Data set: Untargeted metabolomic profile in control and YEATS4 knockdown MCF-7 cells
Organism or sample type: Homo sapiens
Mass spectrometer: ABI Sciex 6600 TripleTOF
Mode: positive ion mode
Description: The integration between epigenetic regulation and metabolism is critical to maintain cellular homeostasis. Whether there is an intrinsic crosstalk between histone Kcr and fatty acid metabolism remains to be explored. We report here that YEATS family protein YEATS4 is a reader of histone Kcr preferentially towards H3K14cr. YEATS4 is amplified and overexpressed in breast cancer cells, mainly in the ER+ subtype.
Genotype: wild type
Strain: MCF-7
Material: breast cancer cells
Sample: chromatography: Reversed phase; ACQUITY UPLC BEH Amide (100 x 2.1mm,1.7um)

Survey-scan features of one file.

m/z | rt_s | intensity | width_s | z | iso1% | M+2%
784.491 | 388 | 2.1e3 | 4 | 1 | 54 | -
187.077 | 388 | 1.8e3 | 3 | - | - | -
888.774 | 388 | 1.6e3 | 5 | 2 | 76 | -
844.484 | 388 | 1.4e3 | 4 | 2 | 70 | -
178.064 | 389 | 2.4e3 | 17 | - | - | -
387.202 | 389 | 2.2e3 | 4 | - | - | -
362.099 | 389 | 2.1e3 | 10 | - | - | -
807.433 | 389 | 1.8e3 | 7 | - | - | -
474.275 | 389 | 1.6e3 | 4 | - | - | -
392.747 | 389 | 1.6e3 | 4 | - | - | -
281.107 | 389 | 1.3e3 | 6 | - | - | -
694.409 | 389 | 1.2e3 | 3 | 2 | 61 | -
377.228 | 390 | 9.7e3 | 3 | - | - | -
256.104 | 390 | 7.3e3 | 7 | - | - | -
227.111 | 390 | 7.1e3 | 4 | - | - | -
353.949 | 390 | 3.2e3 | 21 | - | - | -
214.066 | 390 | 2.0e3 | 14 | - | - | -
285.130 | 391 | 5.1e3 | 4 | - | - | -
495.202 | 391 | 3.8e3 | 4 | - | - | -
261.154 | 391 | 2.8e3 | 3 | - | - | -
473.218 | 391 | 2.3e3 | 4 | - | - | -
551.267 | 391 | 2.3e3 | 4 | 1 | 20 | -
235.101 | 391 | 2.1e3 | 4 | - | - | -
529.283 | 391 | 1.7e3 | 4 | 1 | 30 | -
511.175 | 391 | 1.4e3 | 4 | - | - | -
937.480 | 391 | 1.2e3 | 7 | 1 | 60 | -
789.427 | 391 | 1.2e3 | 6 | 3 | 132 | -
128.074 | 391 | 1.7e3 | 29 | - | - | -
215.089 | 391 | 1.5e3 | 4 | - | - | -
140.006 | 392 | 2.5e3 | 24 | - | - | -
267.104 | 392 | 2.5e3 | 4 | - | - | -
257.076 | 392 | 1.7e3 | 3 | - | - | -
347.206 | 392 | 1.7e3 | 3 | - | - | -
450.143 | 392 | 1.6e3 | 2 | - | - | -
276.129 | 393 | 8.7e3 | 5 | 1 | 15 | -
399.202 | 393 | 7.8e3 | 4 | - | - | -
316.162 | 393 | 5.3e3 | 4 | - | - | -
536.133 | 393 | 5.3e3 | 3 | - | - | -
298.112 | 393 | 2.6e3 | 5 | - | - | -
241.138 | 393 | 2.3e3 | 4 | - | - | -
